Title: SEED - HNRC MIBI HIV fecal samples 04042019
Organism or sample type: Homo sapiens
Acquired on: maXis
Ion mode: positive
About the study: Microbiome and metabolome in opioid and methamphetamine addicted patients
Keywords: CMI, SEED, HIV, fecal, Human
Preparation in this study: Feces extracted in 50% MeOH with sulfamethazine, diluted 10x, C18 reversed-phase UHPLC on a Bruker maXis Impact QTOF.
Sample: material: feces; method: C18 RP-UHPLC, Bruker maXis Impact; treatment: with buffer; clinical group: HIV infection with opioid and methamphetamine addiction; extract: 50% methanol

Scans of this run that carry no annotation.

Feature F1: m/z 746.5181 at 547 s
         m/z    abundance
    254.2114            1
    255.2145            1
    488.2780            1
    493.3155            1
    746.5180          100

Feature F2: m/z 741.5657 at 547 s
         m/z    abundance
    148.0056            5
    164.9191            7
    222.8790            4
    233.1890            4
    254.2111          100
    255.2162           16
    298.2377           18
    299.2490            4
    306.2798           17
    308.2973           23
    430.2449            5
    433.2431            4
    489.2810            4
    542.3638           19
    543.3647            8
    612.4080            9
    724.5339           26
    725.5358           13

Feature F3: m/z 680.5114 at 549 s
         m/z    abundance
     80.9494            5
    142.9398            9
    184.8894            6
    233.1878            9
    254.2109          100
    255.2166           18
    277.2157            6
    298.2333           12
    498.3481           29
    499.3477           11
    500.3589            8
    536.5425           12
    537.5493            9
    538.5248            6
    680.5024           10

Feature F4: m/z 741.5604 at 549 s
         m/z    abundance
    164.9196           26
    254.2115          100
    306.2815           41
    307.2825           16
    308.2933           63
    542.3676           39
    724.5336           57
    725.5358           16

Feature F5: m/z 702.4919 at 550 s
         m/z    abundance
    431.2753            1
    449.2927            1
    663.4489            1
    702.4924          100

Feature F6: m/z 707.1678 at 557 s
         m/z    abundance
     80.9498            3
    149.0460            3
    184.0717            3
    223.0655            3
    277.2184            3
    282.0471            2
    283.0525            2
    285.0076            3
    287.0060            3
    301.0646            2
    343.0177            3
    355.0640            4
    356.0658            3
    357.0699            4
    358.0722            5
    359.0251            3
    361.0306            3
    373.0955            3
    707.1682          100

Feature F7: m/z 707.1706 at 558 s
         m/z    abundance
     73.0481            4
    164.9184            3
    225.0591            3
    226.0495            2
    233.1830            2
    267.0004            4
    287.0115            3
    341.0156            3
    343.0166            4
    355.0701            7
    356.0697            6
    357.0660            9
    361.0226            3
    372.0965            3
    707.1693          100

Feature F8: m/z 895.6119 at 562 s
         m/z    abundance
    227.2015            3
    228.2013            3
    510.2569            3
    895.6124          100

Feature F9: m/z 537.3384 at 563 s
         m/z    abundance
    138.9050            4
    184.8900            5
    208.8909            3
    242.8461            4
    256.2639           11
    281.2940            5
    282.2804           23
    283.2622           11
    299.3018            5
    311.2963            6
    346.7863            4
    356.0791            3
    535.3158            4
    537.3411          100

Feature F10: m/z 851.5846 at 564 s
         m/z    abundance
    227.2052            3
    228.2057            2
    229.2099            1
    525.3529            1
    792.5181            1
    851.5851          100

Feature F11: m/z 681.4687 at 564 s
         m/z    abundance
    252.8816            4
    280.2636            4
    537.5410           12
    538.5159            6
    625.4032            4
    664.6266            5
    665.6458            7
    679.5352            6
    681.4684          100

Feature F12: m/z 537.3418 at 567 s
         m/z    abundance
    196.8699            3
    206.8915            4
    223.0661            3
    256.2602            7
    281.2951            6
    282.2783           25
    283.2810            6
    284.2954            6
    299.3034            4
    311.2970            7
    537.3409          100

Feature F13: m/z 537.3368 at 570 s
         m/z    abundance
    256.2650            6
    257.2724            4
    281.2953            5
    282.2797           24
    283.2741            5
    299.3013            7
    311.2976            3
    499.2745           14
    537.3401          100

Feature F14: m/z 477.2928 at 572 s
         m/z    abundance
     91.0559            4
    133.1057            3
    147.1168           14
    184.8880           12
    253.0422          100
    254.0455           11
    271.0519            9
    307.0996            4
    309.1035           44
    310.1049            6
    363.1667            5
    365.1676           35
    366.1700            9
    383.1783            3
    461.2647            8

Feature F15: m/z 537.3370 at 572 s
         m/z    abundance
     80.9466            4
    184.8886            7
    253.0427            3
    256.2574            3
    281.2935            7
    282.2797           27
    283.2805            4
    299.3046            5
    309.1064            4
    365.1763            4
    499.2745           53
    500.2755           12
    537.3407          100

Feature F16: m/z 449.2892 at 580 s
         m/z    abundance
     80.9484            3
    140.0679            4
    156.0777            3
    184.8908            9
    187.0366           12
    449.2880          100

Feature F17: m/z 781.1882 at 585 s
         m/z    abundance
     80.9487            6
    223.0644            7
    224.0703            4
    225.0662            6
    281.0498            4
    283.0498            4
    299.0632            5
    301.0612            4
    343.0196            3
    355.0709            9
    356.0667           10
    357.0674           17
    358.0710            3
    360.0309            6
    371.0966            4
    372.0931            6
    373.1046            5
    447.1089            4
    462.2645            3
    781.1882          100

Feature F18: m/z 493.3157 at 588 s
         m/z    abundance
     82.9432            2
    187.0380            9
    453.3379            3
    493.3141          100

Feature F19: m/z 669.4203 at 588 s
         m/z    abundance
     80.9493            5
    669.4196          100

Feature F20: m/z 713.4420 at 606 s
         m/z    abundance
     80.9481            9
    216.9269            6
    226.9491            5
    497.2805            7
    713.4445          100

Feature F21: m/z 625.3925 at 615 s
         m/z    abundance
    393.9711            3
    455.9864            2
    475.9937            3
    477.9878            4
    540.0052           10
    541.0062            3
    558.0168            3
    622.0279          100
    623.0306           25
    625.3923           15

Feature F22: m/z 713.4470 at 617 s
         m/z    abundance
     80.9488            7
    256.8217            5
    713.4467          100

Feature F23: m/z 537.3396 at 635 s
         m/z    abundance
     80.9492            2
     82.9475            2
    158.9660            2
    216.9241            1
    264.2695            7
    281.2964            2
    282.2812           11
    283.2881            2
    537.3392          100

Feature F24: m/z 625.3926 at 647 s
         m/z    abundance
    393.9696            3
    455.9870            2
    475.9944            2
    477.9881            5
    540.0042           10
    541.0062            2
    558.0147            3
    622.0280          100
    623.0312           24
    625.3931           31

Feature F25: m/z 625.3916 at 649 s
         m/z    abundance
    331.9564            2
    393.9691            2
    413.9819            3
    415.9734            2
    455.9849            2
    475.9899            2
    477.9887            4
    540.0089           12
    541.0082            3
    558.0194            5
    622.0294          100
    623.0322           21
    625.3924           45

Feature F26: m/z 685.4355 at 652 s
         m/z    abundance
    216.9219            1
    685.4357          100

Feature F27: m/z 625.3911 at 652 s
         m/z    abundance
    393.9694            3
    455.9818            3
    475.9980            2
    477.9899            5
    540.0056           14
    541.0084            3
    558.0107            4
    622.0279          100
    623.0303           27
    625.3916           48

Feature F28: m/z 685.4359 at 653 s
         m/z    abundance
    685.2957            1
    685.4358          100

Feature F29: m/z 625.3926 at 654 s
         m/z    abundance
    331.9543            2
    393.9703            4
    415.9749            3
    455.9846            3
    475.9897            3
    477.9925            5
    540.0057           13
    558.0163            3
    622.0291          100
    623.0314           25
    625.3912           42

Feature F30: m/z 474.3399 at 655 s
         m/z    abundance
     80.9446            3
    208.0428           10
    471.3361            2
    474.3400          100

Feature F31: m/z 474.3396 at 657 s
         m/z    abundance
     90.9742            1
    208.0427           15
    209.0495            6
    471.3305            2
    472.3394            1
    474.3394          100

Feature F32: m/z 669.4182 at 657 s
         m/z    abundance
    158.9646            2
    216.9209            3
    218.9214            2
    226.9504            4
    669.4177          100

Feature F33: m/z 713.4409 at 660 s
         m/z    abundance
    158.9657            3
    216.9247            5
    226.9502            8
    713.4442          100

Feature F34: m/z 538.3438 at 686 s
         m/z    abundance
     90.9779            3
    281.2940           20
    282.2801          100
    283.2814           25
    299.3053           21
    300.3087            6
    538.3435           39

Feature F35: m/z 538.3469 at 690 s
         m/z    abundance
     90.9779            3
    158.9641            3
    186.0860            2
    218.0771            3
    281.2969           12
    282.2805          100
    283.2836           16
    292.9694            3
    299.3061           21
    300.3092            6
    311.2957            4
    538.3419           83

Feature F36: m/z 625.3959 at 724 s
         m/z    abundance
    331.9542            2
    393.9687            3
    455.9845            2
    475.9909            2
    477.9909            4
    540.0067           12
    558.0132            3
    622.0293          100
    623.0321           25
    625.3936           31
